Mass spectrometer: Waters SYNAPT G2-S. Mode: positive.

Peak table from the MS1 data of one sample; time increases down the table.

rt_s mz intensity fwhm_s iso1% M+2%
1378 631.1140 6.9e2 46 - -
1378 225.1972 5.4e2 29 - -
1378 136.0627 4.3e2 71 - -
1383 817.6540 1.5e3 34 - -
1383 836.2515 9.2e2 41 - -
1383 839.6511 7.0e2 141 - -
1383 403.3607 6.8e2 70 - -
1383 379.1927 6.1e2 32 - -
1383 812.6077 5.9e2 37 - -
1383 407.3357 5.8e2 115 - -
1383 345.1409 5.2e2 53 - -
1383 753.2388 4.7e2 32 - -
1383 399.3597 3.9e2 29 - -
1383 102.9687 3.9e2 46 - -
1386 831.6877 1.6e3 41 - -
1386 845.7088 1.1e3 70 - -
1386 763.2182 9.7e2 61 - -
1386 575.4992 5.5e2 82 - -
1386 402.4085 5.3e2 103 - -
1386 431.3917 5.2e2 36 - -
1386 731.5398 5.0e2 36 - -
1386 817.6185 4.7e2 37 - -
1390 813.6217 1.4e3 75 - -
1390 801.6243 8.4e2 83 - -
1390 696.6469 7.3e2 297 - -
1390 731.1202 6.9e2 29 - -
1390 775.6139 6.2e2 115 - -
1390 193.1694 5.7e2 63 - -
1390 372.6584 5.4e2 44 - -
1390 758.5663 5.0e2 44 - -
1390 432.2779 4.8e2 129 - -
1390 281.0997 3.9e2 24 - -
1395 487.5104 1.2e3 54 - -
1395 787.5857 1.0e3 42 - -
1395 640.5830 9.9e2 95 - -
1395 283.1738 7.6e2 70 - -
1395 413.2618 7.5e2 49 - -
1395 837.2238 6.2e2 25 - -
1395 753.2307 6.2e2 41 - -
1395 790.5851 6.0e2 99 - -
1395 283.0496 5.6e2 44 - -
1395 785.5731 5.3e2 49 - -
1398 787.6128 1.3e3 32 - -
1398 537.4873 7.6e2 193 - -
1398 732.5444 7.4e2 75 71 -
1398 401.2674 7.3e2 61 - -
1398 498.2380 6.1e2 65 - -
1398 840.6250 4.8e2 24 - -
1398 600.4648 4.5e2 58 - -
1403 415.2520 8.1e2 137 - -
1403 673.3427 7.3e2 42 - -
1403 211.1808 6.3e2 46 - -
1403 815.6108 5.7e2 66 - -
1403 706.5055 5.5e2 20 - -
1403 166.1343 5.0e2 32 - -
1403 383.2494 4.3e2 49 - -
1407 745.5406 1.1e3 49 - -
1407 266.1927 5.2e2 25 - -
1407 556.4413 5.1e2 100 - -
1411 830.6692 9.6e2 144 - -
1411 182.1732 7.4e2 259 - -
1411 815.6640 6.5e2 53 - -
1411 678.4711 5.8e2 132 - -
1411 696.4393 4.9e2 70 - -
1411 103.9559 4.8e2 44 - -
1411 429.2938 4.8e2 53 - -
1411 799.5981 4.3e2 41 - -
1411 416.0364 4.0e2 34 - -
1415 551.5007 1.1e3 82 - -
1415 614.1721 7.3e2 29 - -
1415 278.1087 5.9e2 41 - -
1415 271.1540 5.5e2 29 - -
1415 162.9001 5.3e2 51 - -
1415 693.4599 4.5e2 20 - -
1415 359.2382 4.0e2 58 - -
1419 430.3906 1.6e3 20 - -
1419 780.1594 1.3e3 17 - -
1419 441.2969 5.1e2 25 - -
1419 505.1031 5.1e2 46 - -
1419 101.0091 3.6e2 37 - -
1423 750.5598 7.7e2 95 - -
1423 570.5942 6.5e2 29 - -
1423 278.9525 5.9e2 78 - -
1423 277.1907 5.7e2 107 - -
1423 523.5992 5.6e2 185 - -
1423 804.6317 5.2e2 29 - -
1423 747.5633 4.8e2 32 - -
1427 605.3972 9.4e2 83 - -
1427 374.3415 9.0e2 149 - -
1427 709.4491 5.8e2 115 - -
1427 720.5211 5.5e2 25 - -
1427 129.1026 5.3e2 29 - -
1427 297.2175 5.3e2 42 - -
1427 101.9506 4.5e2 25 - -
1432 841.6667 1.9e3 78 - -
1432 813.6339 1.3e3 61 - -
1432 830.6599 1.3e3 49 - -
1432 846.6847 8.8e2 37 - -
1432 835.5867 8.5e2 58 - -
1432 652.4080 5.9e2 178 - -
1432 804.6092 5.2e2 91 - -
1435 723.5160 1.3e3 49 - -
1435 665.4283 7.8e2 24 - -
1435 170.1300 6.6e2 37 - -
1435 334.6916 5.4e2 46 - -
1435 805.6485 5.1e2 34 - -
1435 517.3399 4.9e2 46 - -
1435 271.1496 4.9e2 44 - -
1440 306.3018 1.1e3 37 - -
1440 819.6669 7.2e2 115 - -
1440 774.5822 6.0e2 25 - -
1440 250.1910 6.0e2 49 - -
1440 519.1356 5.5e2 46 - -
1440 389.1915 5.3e2 46 - -
1444 705.5130 6.9e2 16 - -
1444 365.2768 6.4e2 141 - -
1444 389.2511 5.7e2 49 - -
1444 577.3783 5.3e2 41 - -
1444 801.6004 5.1e2 49 - -
1444 181.1575 4.5e2 37 - -
1447 843.6894 1.5e3 41 - -
1447 832.6802 1.3e3 78 - -
1447 116.8915 5.9e2 29 - -
1447 665.4581 5.7e2 87 - -
1447 846.6582 5.5e2 58 - -
1447 290.2079 5.3e2 34 - -
1447 750.5191 5.2e2 24 - -
1447 238.1810 4.5e2 37 - -
1447 348.1859 4.1e2 34 - -
1452 811.6014 7.2e2 75 - -
1452 307.1992 6.9e2 41 - -
1452 799.6161 6.3e2 49 - -
1452 428.3725 6.3e2 129 - -
1452 392.9054 4.5e2 66 - -
1452 497.5976 4.2e2 34 - -
1456 702.4075 1.3e3 70 - -
1456 844.6642 8.8e2 53 - -
1456 835.5982 8.3e2 107 - -
1456 759.5546 6.2e2 58 - -
1456 457.3031 5.9e2 54 - -
1456 621.3593 5.4e2 58 - -
1456 237.1625 4.4e2 37 - -
1456 512.4181 4.1e2 78 - -
1461 818.6672 1.3e3 99 - -
1461 761.5681 6.9e2 24 - -
1461 789.5959 5.2e2 112 - -
1461 697.6523 4.7e2 37 - -
1461 584.4731 4.1e2 58 - -
1464 537.1564 9.2e2 46 - -
1464 504.1069 6.8e2 160 - -
1464 719.5106 6.4e2 32 - -
1464 309.2206 6.1e2 29 - -
1464 707.4957 5.5e2 20 - -
1464 753.2389 5.3e2 41 - -
1464 661.4667 5.2e2 42 - -
1464 831.6253 5.0e2 17 - -
1469 689.2018 8.2e2 58 - -
1469 705.4946 5.9e2 87 - -
1469 363.3078 4.6e2 44 - -
1476 762.2272 1.2e3 17 - -
1476 367.1568 6.4e2 49 - -
1481 833.6872 7.0e2 29 - -
1481 287.7794 4.5e2 24 - -
